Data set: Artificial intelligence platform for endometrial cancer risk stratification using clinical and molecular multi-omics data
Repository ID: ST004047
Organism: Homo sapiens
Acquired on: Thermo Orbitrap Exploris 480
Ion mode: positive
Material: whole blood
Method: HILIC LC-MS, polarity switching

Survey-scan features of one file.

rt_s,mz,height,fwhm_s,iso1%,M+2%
167,130.159,2.4e7,5,10,-
168,744.590,9.3e6,7,50,25
168,758.568,1.6e9,7,47,-
168,84.286,6.4e7,5,-,-
168,732.553,3.4e7,6,41,15
168,84.398,2.9e7,4,-,-
168,113.035,1.2e7,9,-,-
169,730.538,3.1e7,6,46,-
169,744.553,1.4e7,7,48,-
169,400.342,8.2e6,15,25,-
170,210.134,1.1e7,9,-,-
172,257.114,8.7e6,7,12,-
174,137.046,9.4e8,6,6,-
174,138.043,1.6e7,6,6,-
174,159.028,6.3e6,7,-,-
177,114.061,1.3e7,4,-,-
177,114.060,6.8e6,9,-,-
178,86.071,1.3e7,3,-,-
179,114.066,1.7e9,9,5,-
179,227.125,2.4e7,7,9,-
179,115.063,2.1e7,9,6,-
179,136.048,8.6e6,9,-,-
179,250.105,7.3e6,8,9,-
179,701.559,6.5e6,14,36,-
180,86.071,1.3e7,3,-,-
182,86.071,9.4e6,4,7,-
189,426.358,2.0e7,4,28,-
191,424.342,1.8e7,4,30,-
192,400.342,1.2e7,4,27,5
197,426.358,4.6e7,5,28,-
199,424.342,4.2e7,5,28,-
199,331.205,1.2e7,5,18,4
200,166.072,6.3e6,8,8,-
200,400.342,2.3e7,6,25,5
200,701.559,7.2e6,4,44,-
200,368.279,6.2e6,4,25,-
201,398.326,9.3e6,5,28,-
204,437.149,7.2e6,6,24,30
205,370.295,1.8e7,6,25,-
207,102.128,2.9e7,5,7,-
207,368.279,1.8e7,5,23,-
208,701.558,2.8e7,5,35,-
208,703.573,1.0e7,6,40,9
211,568.339,1.1e8,3,34,-
211,550.386,2.1e7,3,-,-
211,344.280,2.0e7,4,24,-
211,506.361,1.8e7,6,-,-
211,544.339,2.4e8,4,31,-
211,342.264,1.9e7,5,22,-
212,1040.675,2.1e7,11,-,-
212,548.372,1.6e7,5,-,-
212,1067.702,1.2e7,3,57,-
212,328.248,8.8e6,11,27,-
212,317.251,7.4e6,5,-,-
213,524.371,9.4e8,5,28,5
213,1019.702,1.1e8,4,49,17
213,480.345,4.9e7,5,28,4
213,1045.716,3.1e7,4,51,-
213,1047.733,2.7e7,3,52,-
214,1018.690,3.6e7,6,-,-
214,511.358,1.1e7,9,-,-
215,184.073,1.6e8,10,5,-
215,502.328,1.0e7,8,33,-
215,1015.672,1.2e8,6,54,-
215,208.133,2.0e7,6,14,-
215,558.295,6.7e6,6,-,-
215,520.391,6.6e6,8,-,-
216,991.672,2.2e8,7,54,16
216,568.339,1.0e8,5,32,-
216,496.321,6.7e7,5,-,-
216,1039.672,4.0e7,11,-,-
216,550.387,2.0e7,5,40,-
216,1063.672,1.5e7,5,74,-
216,479.332,1.2e7,5,-,-
216,572.371,9.9e6,5,-,-
216,110.187,8.8e6,4,-,-
216,1013.655,6.6e6,6,58,-
217,570.355,2.5e7,6,26,-
217,496.301,1.7e7,9,-,-
217,86.097,8.0e6,16,-,-
217,544.339,2.9e8,5,31,-
217,548.371,1.7e7,5,33,-
218,546.355,8.9e7,5,32,-
218,316.248,3.2e7,5,-,-
218,1067.702,1.6e7,3,63,-
219,524.371,1.2e9,5,29,6
219,522.355,8.7e8,5,30,-
219,1045.717,5.1e7,3,46,-
219,1047.733,3.4e7,3,53,21
219,1065.686,1.5e7,5,49,-
219,504.344,1.2e7,5,-,-
219,562.327,6.4e6,6,-,-
219,1043.702,5.8e7,3,48,-
219,510.355,5.4e7,5,26,5
219,1041.686,3.4e7,4,51,-
219,314.233,3.2e7,9,18,-
219,502.328,1.1e7,6,-,-
220,520.339,1.2e9,5,28,-
220,542.322,2.3e7,5,35,-
220,508.340,8.2e6,6,-,-
220,558.295,7.2e6,6,-,-
221,1017.685,7.4e7,6,-,-
221,496.338,3.6e9,6,27,5
221,1015.672,1.3e8,5,54,-
221,478.329,4.8e7,6,-,-
221,104.107,1.4e7,16,-,-
222,526.293,1.6e7,6,28,-
222,520.381,6.9e6,4,-,-
223,991.672,2.7e8,5,55,19
223,499.348,2.6e7,6,-,-
223,479.332,1.1e7,6,-,-
223,110.187,1.0e7,5,-,-
224,494.324,9.5e7,6,27,-
224,518.322,7.2e7,10,24,-
224,508.376,3.9e7,5,32,-
224,989.656,1.5e7,5,57,-
224,1013.656,9.2e6,6,54,-
225,482.325,5.1e7,5,24,6
225,502.293,2.4e7,5,26,-
225,963.640,7.9e6,4,44,19
225,312.217,6.3e6,5,24,-
226,480.309,1.7e7,5,27,-
227,482.360,1.0e8,4,27,5
227,468.308,9.6e7,5,26,4
227,478.293,5.4e7,5,27,-
227,534.295,2.8e7,13,25,9
227,459.248,6.4e6,15,-,-
227,454.293,1.5e7,5,26,6
227,337.274,7.4e6,5,-,-
227,500.275,6.7e6,5,26,-
227,490.291,6.7e6,4,25,-
228,758.569,8.0e6,26,48,19
229,288.217,8.2e7,6,19,2
229,310.201,4.8e7,7,19,-
229,386.290,7.3e6,5,21,-
230,414.300,4.2e7,5,28,5
230,432.311,9.1e6,5,31,5
231,472.303,6.2e6,5,26,6
233,540.366,1.1e7,9,28,7
235,137.046,1.9e7,11,6,-
237,286.201,1.4e8,6,17,2
239,512.334,5.0e7,7,28,5
239,534.317,8.2e6,8,25,-
244,287.101,2.6e7,6,14,1
244,265.119,2.0e7,6,15,1
244,303.074,9.9e6,6,14,7
244,130.050,7.2e6,6,6,-
246,332.243,2.3e7,5,20,2
247,260.186,4.6e7,5,14,2
248,146.027,1.1e7,7,5,5
252,585.271,2.7e7,6,38,8
256,665.245,1.2e7,7,38,10
256,687.227,7.6e6,7,37,10
258,280.155,1.2e7,5,17,1
262,319.165,9.0e6,5,19,2
262,583.255,2.9e7,5,38,-
262,478.197,8.4e6,7,31,4
264,246.170,5.4e7,7,14,1
266,304.212,3.4e7,5,17,2
270,104.107,7.0e6,2,-,-
272,104.107,5.5e7,3,-,-
276,120.081,1.6e8,7,9,-
276,166.086,1.3e8,7,11,1
276,103.054,1.5e7,7,11,-
277,104.107,1.9e8,4,0,-
277,205.097,4.9e7,7,12,-
277,159.092,8.9e6,7,12,-
277,118.065,8.6e6,7,7,12
277,170.060,8.1e6,7,13,-
277,144.081,6.7e6,7,12,-
277,249.061,6.3e6,10,13,-
278,188.070,2.6e8,7,12,1
278,146.060,2.6e7,7,10,-
279,105.110,1.3e7,8,3,-
282,232.155,3.8e7,7,13,1
284,86.096,1.1e8,7,0,-
284,132.102,1.0e8,7,7,1
284,87.100,7.5e6,7,4,-
288,127.050,2.4e7,6,5,-
288,118.086,7.4e6,5,-,-
290,84.081,1.0e7,6,5,1
291,130.086,1.6e7,7,7,-
291,140.068,6.5e6,2,-,-
292,86.096,5.4e7,5,-,-
292,144.102,3.0e7,7,8,-
293,118.086,3.6e8,8,0,-
293,235.165,3.8e7,7,12,1
293,119.090,2.2e7,9,2,1
296,86.096,6.9e7,6,6,-
296,257.148,1.7e7,10,11,-
296,140.068,1.6e7,10,-,-
296,221.186,1.3e7,9,11,-
296,156.042,1.1e7,11,6,10
299,104.107,2.2e8,14,0,-
300,105.110,1.4e7,13,2,-
303,150.058,1.5e7,7,6,5
303,133.032,8.8e6,7,6,-
305,118.086,6.5e7,9,-,-
306,218.139,4.0e7,7,12,1
306,156.077,6.5e6,15,-,-
307,71.060,6.2e6,3,-,-
310,138.055,8.7e6,9,9,-
312,126.022,1.5e7,3,-,-
312,282.120,8.5e6,7,12,-
314,269.161,6.8e6,5,14,-
315,328.139,1.7e7,5,17,3
315,71.060,1.6e7,13,-,-
315,224.113,9.2e6,7,9,2
315,119.016,7.0e6,5,5,5
315,350.121,7.0e6,5,15,3
316,126.022,7.7e7,4,2,5
316,188.071,1.3e7,8,13,-
316,367.150,9.5e6,5,19,3
316,310.129,6.6e6,5,17,-
316,585.271,1.5e7,5,38,9
318,119.049,1.5e7,3,-,-
318,91.054,8.4e6,2,10,-
318,72.081,1.0e8,4,6,-
318,118.086,8.8e7,7,-,-
318,147.044,1.6e7,8,-,-
318,773.077,7.9e6,12,22,33
318,198.087,7.1e6,8,10,-
320,91.054,9.0e6,6,-,-
320,73.084,6.3e6,4,-,-
321,182.081,1.1e8,8,10,-
321,165.055,6.7e7,8,10,-
321,136.076,5.3e7,8,-,-
321,123.044,2.6e7,8,-,-
321,119.049,1.5e7,5,10,-
322,72.081,9.5e7,4,-,-
323,203.053,2.0e7,7,7,2
324,104.071,1.4e7,8,4,-
325,316.137,3.3e7,5,14,2
325,294.155,1.6e7,6,13,2
325,332.110,6.3e6,6,14,8
326,229.155,8.4e7,6,12,1
326,276.144,1.2e7,5,15,-
326,211.069,1.1e7,5,7,-
326,71.060,1.0e7,7,-,-
326,146.081,6.7e6,7,-,-
326,197.053,6.2e7,4,6,1
327,130.086,1.1e7,3,9,-
327,241.155,1.0e7,7,17,-
327,213.027,6.8e6,4,-,-
328,184.072,1.0e7,8,8,-
329,85.029,4.7e7,5,5,-
330,204.123,1.1e9,8,10,1
330,116.071,1.1e8,2,-,-
330,145.050,2.1e7,8,-,-
331,70.065,5.4e7,3,-,-
332,85.029,4.1e7,4,-,-
333,116.070,2.4e8,4,7,-
334,70.065,6.3e7,5,8,-
337,85.029,1.0e7,5,-,-
341,71.060,7.4e6,5,5,-
342,124.087,9.6e7,7,0,-
342,168.077,3.8e7,7,8,-
342,95.060,1.6e7,6,5,-
342,269.125,8.0e6,5,12,2
342,125.090,7.1e6,7,3,2
344,162.112,3.8e7,7,8,1
345,248.149,3.2e7,6,12,1
346,268.052,1.9e7,3,9,9
346,230.096,1.1e7,5,10,5
346,495.124,1.0e7,3,21,16
347,95.061,6.5e6,5,-,-
348,143.081,7.1e6,5,7,-
349,76.076,2.8e7,3,4,-
351,94.930,1.2e7,3,-,-
355,283.063,6.6e6,6,9,12
361,608.718,7.2e6,23,15,62
361,706.695,7.1e6,9,37,67
362,176.875,2.8e8,28,1,-
362,568.783,1.4e7,19,-,-
362,804.672,8.9e6,9,35,80
364,136.940,1.4e8,7,2,15
365,165.967,3.4e7,8,4,17
365,372.829,1.4e7,19,6,35
365,361.921,1.4e7,7,10,27
365,430.871,1.4e7,9,9,32
365,263.944,1.2e7,7,7,20
365,655.851,1.1e7,6,15,54
365,557.874,9.5e6,7,15,42
365,766.737,8.7e6,9,19,27
365,234.917,1.4e8,15,5,23
365,332.894,9.5e7,14,7,30
365,178.873,6.0e7,28,2,-
365,626.825,4.0e7,7,16,48
365,528.848,4.0e7,8,11,45
365,666.760,1.7e7,15,17,58
365,764.737,1.3e7,9,-,-
365,192.907,1.2e7,22,-,-
365,470.806,1.1e7,19,9,45
365,290.884,8.9e6,21,-,-
365,862.714,8.1e6,7,28,80
371,195.977,1.7e7,9,5,-
372,207.989,2.0e7,7,6,16
372,132.077,1.2e7,8,5,-
372,170.033,1.1e7,7,5,9
375,94.930,3.9e7,29,-,-
376,200.068,1.1e8,10,-,-
376,202.067,8.7e6,10,9,-
377,140.995,2.0e7,10,5,9
377,412.764,6.8e6,30,7,-
378,201.072,8.7e6,10,9,-
381,314.788,7.3e6,17,-,-
382,94.930,2.7e7,7,-,-
384,262.984,1.7e7,5,8,13
385,187.071,3.9e7,5,8,1
385,225.027,1.6e7,5,8,9
387,317.056,1.3e7,11,12,-
387,162.112,1.9e8,16,8,-
389,260.945,1.0e7,8,6,23
389,130.050,5.5e7,3,-,-
391,222.988,5.0e7,7,5,14
391,407.013,6.7e6,6,11,24
392,130.050,7.3e7,3,6,1
392,147.076,4.4e7,8,6,1
392,84.044,2.9e7,7,4,-
393,170.093,1.6e7,7,9,-
393,129.066,8.8e6,9,6,-
394,229.155,4.0e7,6,12,1
394,132.077,7.0e6,9,-,-
395,156.077,5.4e7,6,7,1
395,110.071,2.3e7,6,6,-
396,160.901,1.8e7,3,-,-
396,207.014,6.6e6,4,8,-
397,104.992,2.4e7,3,-,-
397,200.068,7.2e6,3,-,-
397,128.953,5.9e7,2,-,-
397,144.927,2.6e7,5,-,-
397,191.040,1.9e7,5,6,-
397,200.041,1.0e7,5,-,-
398,308.934,1.2e7,6,-,-
398,316.921,1.0e7,7,-,-
399,480.927,1.0e7,8,10,-
399,398.924,8.4e6,7,-,-
399,554.943,8.1e6,6,-,-
399,250.949,7.5e6,7,-,-
399,636.946,6.9e6,7,24,-
399,332.952,6.5e6,7,-,-
399,284.973,3.9e7,17,7,8
399,202.969,2.0e7,16,4,10
399,120.966,7.4e6,9,-,-
399,366.975,7.0e6,18,-,-
400,718.949,7.9e6,7,17,-
400,800.951,6.9e6,9,21,-
401,890.941,1.4e7,16,-,-
401,192.024,1.2e7,5,-,-
402,292.960,8.2e7,35,6,-
402,296.009,2.1e7,5,10,-
402,530.981,2.0e7,15,15,-
402,448.978,1.8e7,16,14,10
402,542.018,1.0e7,5,-,-
402,460.015,8.7e6,6,-,-
403,214.006,2.1e7,5,7,-
403,539.972,1.0e7,16,-,-
403,624.022,7.0e6,5,-,-
405,694.988,8.8e6,15,33,-
405,1194.994,6.5e6,3,-,-
405,104.992,2.7e8,17,2,-
405,612.984,1.0e7,15,18,14
406,702.975,8.9e7,15,15,-
406,620.972,8.0e7,16,16,5
406,538.969,7.5e7,16,-,-
406,567.990,1.9e7,12,13,-
406,825.979,1.5e7,13,19,-
406,907.982,1.2e7,12,29,-
406,978.006,1.1e7,9,32,-
406,1019.007,8.3e6,9,63,-
406,1054.948,8.2e6,16,-,-
406,579.970,7.8e6,14,38,-
406,776.990,7.8e6,15,-,-
406,858.993,7.7e6,13,-,-
406,960.965,6.7e6,12,-,-
406,1048.028,6.6e6,8,-,-
407,268.999,8.6e8,21,7,1
407,515.008,4.3e8,13,14,3
407,186.995,4.0e8,23,5,1
407,433.004,3.1e8,15,12,2
407,597.011,2.1e8,13,15,5
407,679.014,1.7e8,13,19,5
407,761.016,1.5e8,11,21,6
407,843.019,1.4e8,11,21,8
407,351.001,8.2e7,18,11,-
407,866.981,7.4e7,14,21,6
407,1007.026,7.0e7,11,28,9
407,948.984,5.6e7,13,28,7
407,1112.990,1.9e7,13,27,11
407,743.976,1.6e7,13,-,-
407,731.996,1.4e7,11,-,-
407,813.999,1.3e7,10,16,-
407,690.994,1.2e7,11,-,-
407,896.002,1.2e7,10,-,-
407,1171.032,1.1e7,12,29,-
407,608.991,1.0e7,11,13,-
407,649.993,1.0e7,12,46,-
407,837.959,7.3e6,15,20,-
407,75.446,6.9e6,12,-,-
407,1060.010,6.4e6,11,64,-
